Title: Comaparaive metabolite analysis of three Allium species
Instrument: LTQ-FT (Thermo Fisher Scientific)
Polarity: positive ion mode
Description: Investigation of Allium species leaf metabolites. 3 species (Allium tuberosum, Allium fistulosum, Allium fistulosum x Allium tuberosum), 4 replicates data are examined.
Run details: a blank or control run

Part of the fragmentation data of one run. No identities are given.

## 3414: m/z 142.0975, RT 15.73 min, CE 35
mz = [97.9610, 114.0291];
intensity = [100, 7];

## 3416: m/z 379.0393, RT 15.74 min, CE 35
mz = [310.0020, 310.9755];
intensity = [37, 100];

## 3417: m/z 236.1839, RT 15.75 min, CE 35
mz = [151.1639, 166.0589, 221.1086];
intensity = [8, 100, 3];

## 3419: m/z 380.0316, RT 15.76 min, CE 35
mz = [310.1160, 311.8610];
intensity = [2, 100];

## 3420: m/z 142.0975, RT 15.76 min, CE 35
mz = [97.9913, 114.0434];
intensity = [100, 6];

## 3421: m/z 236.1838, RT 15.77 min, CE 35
mz = [151.1445, 166.1380, 221.1484];
intensity = [9, 100, 3];

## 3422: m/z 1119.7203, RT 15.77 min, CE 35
mz = [1049.7419];
intensity = [100];

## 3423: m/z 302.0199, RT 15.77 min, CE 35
mz = [245.9542, 256.0740, 258.9336, 261.0009, 278.0581, 278.8196, 286.1141];
intensity = [2, 2, 3, 100, 2, 23, 2];

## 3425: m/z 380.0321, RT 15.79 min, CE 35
mz = [311.9379];
intensity = [100];

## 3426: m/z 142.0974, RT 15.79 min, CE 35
mz = [97.9894, 114.0010];
intensity = [100, 8];

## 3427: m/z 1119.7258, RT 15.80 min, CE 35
mz = [676.2328, 935.7278, 973.6754, 1068.6089, 1101.9041];
intensity = [41, 58, 44, 100, 72];

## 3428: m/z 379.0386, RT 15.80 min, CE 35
mz = [310.0117, 310.9642];
intensity = [34, 100];

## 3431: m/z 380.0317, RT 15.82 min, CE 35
mz = [311.9377];
intensity = [100];

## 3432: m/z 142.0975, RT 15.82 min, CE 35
mz = [97.9980, 113.9791];
intensity = [100, 8];

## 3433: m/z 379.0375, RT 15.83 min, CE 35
mz = [310.0203, 310.9878];
intensity = [41, 100];

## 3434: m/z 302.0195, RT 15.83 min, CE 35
mz = [245.9308, 260.8093];
intensity = [2, 100];

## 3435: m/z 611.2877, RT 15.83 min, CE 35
mz = [195.1486, 196.1475, 224.2798, 225.1694, 236.1177, 237.1962, 337.2142, 365.3174, 366.2673, 367.2465, 368.1652, 369.2375, 397.2521, 398.2532, 399.1684, 435.2275, 436.1751, 437.2320, 438.2433, 448.2455, 449.2023, 450.2038, 561.1969, 578.2875, 579.2708, 592.2704, 593.2584];
intensity = [13, 7, 2, 2, 6, 4, 3, 6, 11, 4, 6, 9, 45, 100, 19, 3, 8, 14, 2, 40, 99, 20, 2, 34, 7, 3, 6];

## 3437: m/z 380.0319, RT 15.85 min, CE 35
mz = [309.9568, 311.8474];
intensity = [3, 100];

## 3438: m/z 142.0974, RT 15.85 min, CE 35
mz = [98.0108, 113.9338];
intensity = [100, 7];

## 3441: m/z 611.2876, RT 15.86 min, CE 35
mz = [174.1510, 195.1730, 196.1924, 236.2721, 237.2697, 365.3618, 366.2671, 367.1252, 368.2113, 369.2247, 381.0767, 397.2502, 398.2281, 399.2186, 436.1172, 437.1523, 438.2424, 448.1917, 449.1926, 450.1719, 578.2153, 579.2798, 592.1414, 593.1849];
intensity = [2, 12, 5, 4, 4, 6, 13, 4, 4, 8, 2, 45, 100, 19, 9, 12, 3, 39, 89, 24, 32, 7, 3, 4];

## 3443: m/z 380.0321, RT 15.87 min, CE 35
mz = [310.0361, 311.2392, 312.0112];
intensity = [4, 20, 100];

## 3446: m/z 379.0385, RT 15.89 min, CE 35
mz = [309.9972, 310.9836];
intensity = [33, 100];

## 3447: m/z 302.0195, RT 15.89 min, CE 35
mz = [246.0525, 255.9539, 260.8201, 278.7748];
intensity = [2, 2, 100, 26];

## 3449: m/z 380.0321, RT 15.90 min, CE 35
mz = [310.1386, 311.2348, 311.9440];
intensity = [4, 15, 100];

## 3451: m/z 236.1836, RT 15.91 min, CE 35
mz = [86.1210, 166.0592, 221.2366];
intensity = [43, 100, 4];

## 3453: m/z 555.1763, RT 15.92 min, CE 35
mz = [220.1750, 355.3462, 356.0492, 371.0521, 372.0262, 426.4103, 427.5254, 452.1105, 458.5267, 461.6783, 466.9779, 474.3973, 480.9003, 482.8437, 493.1569, 499.3547, 511.7980, 513.9203, 519.9518, 526.6517, 528.5172, 534.3119, 536.3394, 537.1352, 537.9601, 539.8408, 540.8356, 542.9404];
intensity = [8, 10, 13, 41, 100, 8, 6, 11, 7, 10, 28, 10, 6, 13, 9, 7, 11, 8, 35, 6, 19, 14, 21, 38, 12, 31, 8, 35];

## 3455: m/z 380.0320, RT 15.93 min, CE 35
mz = [311.9635];
intensity = [100];

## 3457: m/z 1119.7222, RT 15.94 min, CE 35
mz = [1031.7882, 1104.2810];
intensity = [100, 62];

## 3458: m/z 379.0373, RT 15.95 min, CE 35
mz = [310.0134, 310.9920];
intensity = [34, 100];

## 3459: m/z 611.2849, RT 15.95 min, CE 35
mz = [174.2150, 195.1580, 196.1909, 224.2851, 236.2518, 237.2238, 365.3206, 366.2726, 367.1953, 368.1743, 369.1523, 397.2505, 398.2661, 399.3388, 435.3983, 436.2463, 437.1723, 438.2908, 448.2662, 449.2463, 450.1888, 561.3900, 578.2729, 579.3371, 592.4320, 593.2846];
intensity = [2, 14, 5, 2, 6, 4, 6, 11, 3, 6, 9, 41, 100, 14, 4, 5, 15, 2, 42, 96, 22, 2, 31, 7, 4, 2];

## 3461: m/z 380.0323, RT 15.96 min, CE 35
mz = [310.0078, 311.0151, 311.9527];
intensity = [4, 13, 100];

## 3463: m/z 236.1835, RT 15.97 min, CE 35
mz = [151.1458, 166.1033, 221.2022];
intensity = [8, 100, 4];

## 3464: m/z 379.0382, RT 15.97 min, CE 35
mz = [309.9903, 310.9920];
intensity = [33, 100];

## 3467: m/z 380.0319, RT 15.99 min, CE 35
mz = [310.1692, 311.0973, 311.9538];
intensity = [8, 23, 100];

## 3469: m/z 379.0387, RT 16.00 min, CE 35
mz = [309.9876, 310.9792];
intensity = [32, 100];

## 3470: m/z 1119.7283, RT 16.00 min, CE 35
mz = [1101.4659];
intensity = [100];

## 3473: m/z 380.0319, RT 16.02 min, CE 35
mz = [310.1107, 311.3000, 311.9994];
intensity = [3, 19, 100];

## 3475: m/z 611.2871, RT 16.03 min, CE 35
mz = [174.1961, 192.1767, 195.1464, 196.1442, 236.1973, 237.2258, 336.9625, 365.3012, 366.2536, 367.2737, 368.2016, 369.2474, 397.2489, 398.2551, 399.2739, 435.1611, 436.1744, 437.1464, 438.3745, 448.2299, 449.2495, 450.3333, 578.2755, 579.3192, 592.1712, 593.2762];
intensity = [3, 2, 14, 6, 5, 5, 4, 7, 9, 3, 9, 10, 38, 100, 21, 2, 6, 15, 4, 41, 93, 22, 30, 8, 3, 4];

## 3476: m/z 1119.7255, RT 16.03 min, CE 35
mz = [350.2197, 808.7756, 1075.5684, 1095.9624];
intensity = [15, 48, 100, 64];

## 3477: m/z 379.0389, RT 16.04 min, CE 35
mz = [310.0437, 310.9928];
intensity = [35, 100];

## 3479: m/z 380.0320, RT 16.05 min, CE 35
mz = [310.0052, 311.3089, 311.9944];
intensity = [2, 20, 100];

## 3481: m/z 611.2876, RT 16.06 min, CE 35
mz = [192.1761, 195.0986, 196.1251, 224.1626, 236.1248, 237.1941, 349.1834, 365.2899, 366.2538, 367.4374, 368.2192, 369.3375, 381.3333, 397.2268, 398.2170, 399.2659, 405.1625, 435.4411, 436.4263, 437.2139, 448.2183, 449.2198, 450.2442, 561.3420, 578.2802, 579.2556, 592.5464, 593.4026];
intensity = [3, 13, 7, 3, 8, 6, 3, 6, 13, 4, 6, 12, 2, 43, 98, 19, 3, 4, 8, 11, 46, 100, 23, 2, 35, 11, 5, 4];

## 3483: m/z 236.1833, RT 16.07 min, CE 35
mz = [151.1485, 166.0521, 221.1047];
intensity = [8, 100, 4];

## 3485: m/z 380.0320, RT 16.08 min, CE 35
mz = [311.8935];
intensity = [100];

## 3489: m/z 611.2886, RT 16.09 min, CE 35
mz = [195.1387, 196.1896, 236.1152, 237.1852, 365.2400, 366.2924, 367.2822, 368.2237, 369.1990, 397.2396, 398.2450, 399.3182, 435.2747, 436.1738, 437.1982, 438.2620, 448.2205, 449.2100, 450.2825, 578.2190, 579.3904, 592.3582, 593.2650];
intensity = [13, 5, 6, 5, 5, 13, 3, 6, 11, 39, 93, 20, 3, 8, 14, 2, 45, 100, 21, 30, 13, 3, 6];

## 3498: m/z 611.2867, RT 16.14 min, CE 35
mz = [174.1169, 195.1595, 196.1941, 236.1812, 237.1375, 334.2291, 337.0913, 349.2347, 365.0878, 366.2135, 367.1248, 368.1918, 369.2078, 397.2566, 398.2596, 399.2693, 414.2231, 435.3629, 436.3118, 437.2048, 438.1622, 448.1687, 449.2155, 450.2486, 578.1358, 579.2911, 592.2954, 593.1131];
intensity = [2, 12, 6, 5, 3, 2, 3, 3, 5, 13, 4, 5, 13, 49, 94, 25, 2, 4, 9, 14, 3, 44, 100, 26, 31, 11, 2, 4];

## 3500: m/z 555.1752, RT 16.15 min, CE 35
mz = [285.2206, 298.1287, 356.1445, 370.8049, 372.0341, 407.2651, 408.7902, 418.3116, 423.3810, 461.8766, 466.8943, 481.2808, 483.2672, 489.9376, 495.2276, 509.0819, 513.7110, 519.5508, 520.2627, 529.7194, 531.4271, 533.3201, 534.6428, 536.0500, 537.1703, 538.2429, 542.9885, 548.5914];
intensity = [10, 8, 9, 17, 100, 6, 11, 7, 8, 8, 8, 6, 6, 6, 7, 16, 6, 14, 17, 7, 11, 6, 9, 17, 28, 27, 6, 17];

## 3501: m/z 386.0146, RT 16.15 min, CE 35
mz = [337.9911, 338.9853, 349.9901, 352.1057, 353.0565, 354.9644, 355.8919, 356.7917, 367.1667, 367.8137, 370.0565, 370.9731, 372.7495];
intensity = [12, 14, 70, 4, 74, 45, 2, 2, 9, 46, 15, 100, 4];

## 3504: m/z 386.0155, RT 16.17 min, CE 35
mz = [337.9942, 338.9977, 349.9646, 351.9147, 353.0453, 354.9017, 356.2771, 367.1839, 367.8914, 370.0716, 370.9524, 372.3315];
intensity = [11, 13, 70, 4, 70, 40, 2, 11, 44, 16, 100, 4];

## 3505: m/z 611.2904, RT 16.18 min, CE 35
mz = [174.0756, 195.1548, 196.1725, 236.0495, 237.1162, 337.3110, 365.2686, 366.2252, 367.2096, 368.1672, 369.2053, 381.4067, 397.2534, 398.2073, 399.2228, 435.2553, 436.2271, 437.1562, 438.2607, 448.1767, 449.1588, 450.1951, 561.3405, 577.6686, 578.2878, 579.2650, 592.3845, 593.2862];
intensity = [3, 14, 7, 7, 4, 2, 7, 11, 3, 6, 8, 2, 40, 90, 21, 3, 8, 14, 3, 40, 100, 23, 2, 3, 30, 8, 3, 6];

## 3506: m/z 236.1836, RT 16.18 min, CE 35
mz = [86.1134, 151.1382, 166.0808, 221.1854];
intensity = [39, 8, 100, 5];
